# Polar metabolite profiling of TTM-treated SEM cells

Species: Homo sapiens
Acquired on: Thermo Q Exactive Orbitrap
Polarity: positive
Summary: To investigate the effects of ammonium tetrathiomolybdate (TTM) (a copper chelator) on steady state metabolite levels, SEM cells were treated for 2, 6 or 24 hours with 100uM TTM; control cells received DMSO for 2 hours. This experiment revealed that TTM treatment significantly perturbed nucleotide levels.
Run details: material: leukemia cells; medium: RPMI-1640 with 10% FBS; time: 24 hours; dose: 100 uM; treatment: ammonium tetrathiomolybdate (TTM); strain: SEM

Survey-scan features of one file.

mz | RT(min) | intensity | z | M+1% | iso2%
823.298 | 18.64 | 2.4e5 | - | - | -
381.905 | 18.64 | 2.2e5 | - | - | -
128.915 | 18.64 | 2.2e5 | - | - | -
854.797 | 18.64 | 2.1e5 | - | - | -
765.743 | 18.64 | 2.0e5 | - | - | -
582.341 | 18.64 | 1.8e5 | - | - | -
784.748 | 18.64 | 1.7e5 | - | - | -
209.943 | 18.64 | 1.7e5 | - | - | -
70.753 | 18.64 | 1.5e5 | - | - | -
102.055 | 18.64 | 1.4e5 | - | - | -
128.946 | 18.66 | 6.9e5 | - | - | -
813.778 | 18.66 | 6.0e5 | - | - | -
249.966 | 18.66 | 3.1e5 | - | - | -
792.297 | 18.66 | 2.1e5 | - | - | -
142.967 | 18.66 | 1.8e5 | - | - | -
398.874 | 18.66 | 1.5e5 | - | - | -
356.914 | 18.68 | 3.7e5 | - | - | -
625.805 | 18.68 | 3.2e5 | - | - | -
113.071 | 18.68 | 2.1e5 | - | - | -
386.888 | 18.68 | 1.7e5 | - | - | -
355.930 | 18.68 | 1.3e5 | - | - | -
75.056 | 18.68 | 9.9e4 | - | - | -
128.939 | 18.70 | 3.0e5 | - | - | -
128.966 | 18.70 | 2.9e5 | - | - | -
435.856 | 18.70 | 2.7e5 | - | - | -
447.349 | 18.70 | 2.3e5 | - | - | -
128.994 | 18.70 | 2.2e5 | - | - | -
252.026 | 18.70 | 2.2e5 | - | - | -
319.896 | 18.70 | 1.4e5 | - | - | -
256.059 | 18.70 | 1.3e5 | - | - | -
212.033 | 18.72 | 6.9e5 | - | - | -
273.168 | 18.72 | 6.5e5 | - | - | -
164.007 | 18.72 | 2.8e5 | - | - | -
317.916 | 18.72 | 2.6e5 | - | - | -
783.780 | 18.72 | 2.5e5 | - | - | -
136.022 | 18.72 | 2.2e5 | - | - | -
209.973 | 18.72 | 1.9e5 | - | - | -
111.056 | 18.72 | 1.7e5 | - | - | -
317.194 | 18.72 | 1.5e5 | - | - | -
129.114 | 18.72 | 1.2e5 | - | - | -
99.055 | 18.72 | 1.2e5 | - | - | -
135.102 | 18.74 | 2.5e5 | - | - | -
128.974 | 18.74 | 1.9e5 | - | - | -
81.045 | 18.74 | 1.5e5 | - | - | -
89.108 | 18.75 | 1.5e5 | - | - | -
175.119 | 18.75 | 1.3e5 | - | - | -
425.289 | 18.77 | 3.8e5 | - | - | -
331.210 | 18.79 | 2.7e5 | - | - | -
101.071 | 18.79 | 1.4e5 | - | - | -
209.943 | 18.79 | 1.2e5 | - | - | -
420.320 | 18.79 | 9.3e4 | - | - | -
313.144 | 18.81 | 1.9e5 | - | - | -
292.909 | 18.81 | 1.4e5 | - | - | -
271.152 | 18.81 | 1.3e5 | - | - | -
210.197 | 18.81 | 1.3e5 | - | - | -
358.881 | 18.81 | 1.3e5 | - | - | -
142.123 | 18.81 | 9.4e4 | - | - | -
162.009 | 18.83 | 4.3e5 | - | - | -
180.965 | 18.83 | 2.0e5 | - | - | -
202.922 | 18.83 | 1.6e5 | - | - | -
235.081 | 18.83 | 1.2e5 | - | - | -
203.184 | 18.83 | 8.7e4 | - | - | -
136.062 | 18.85 | 1.8e5 | - | - | -
218.187 | 18.85 | 1.5e5 | - | - | -
116.144 | 18.85 | 1.3e5 | - | - | -
230.140 | 18.85 | 1.1e5 | - | - | -
167.107 | 18.85 | 9.0e4 | - | - | -
169.134 | 18.85 | 8.7e4 | - | - | -
201.110 | 18.85 | 8.3e4 | - | - | -
184.074 | 18.87 | 8.5e4 | - | - | -
139.051 | 18.87 | 8.4e4 | - | - | -
152.107 | 18.87 | 8.4e4 | - | - | -
140.972 | 18.91 | 2.5e5 | - | - | -
112.087 | 18.91 | 1.5e5 | - | - | -
116.107 | 18.91 | 1.4e5 | - | - | -
251.001 | 18.91 | 8.4e4 | - | - | -
112.095 | 18.91 | 7.5e4 | - | - | -
181.034 | 18.93 | 2.5e5 | - | - | -
171.138 | 18.93 | 2.3e5 | - | - | -
274.171 | 18.93 | 9.9e4 | - | - | -
101.060 | 18.93 | 9.4e4 | - | - | -
136.076 | 18.93 | 8.1e4 | - | - | -
228.007 | 18.93 | 7.9e4 | - | - | -
150.027 | 18.95 | 9.0e4 | - | - | -
608.779 | 18.97 | 2.4e5 | - | - | -
109.102 | 18.97 | 1.6e5 | - | - | -
736.752 | 18.97 | 1.3e5 | - | - | -
788.791 | 18.97 | 1.3e5 | - | - | -
136.113 | 18.97 | 1.3e5 | - | - | -
780.715 | 18.97 | 1.1e5 | - | - | -
757.790 | 18.97 | 1.0e5 | - | - | -
251.048 | 18.97 | 7.9e4 | - | - | -
280.137 | 18.99 | 1.3e5 | - | - | -
123.056 | 18.99 | 1.3e5 | - | - | -
758.733 | 18.99 | 9.8e4 | - | - | -
662.818 | 18.99 | 8.0e4 | - | - | -
164.144 | 18.99 | 7.6e4 | - | - | -
330.878 | 19.01 | 2.1e5 | - | - | -
652.769 | 19.03 | 2.2e5 | - | - | -
480.858 | 19.03 | 2.1e5 | - | - | -
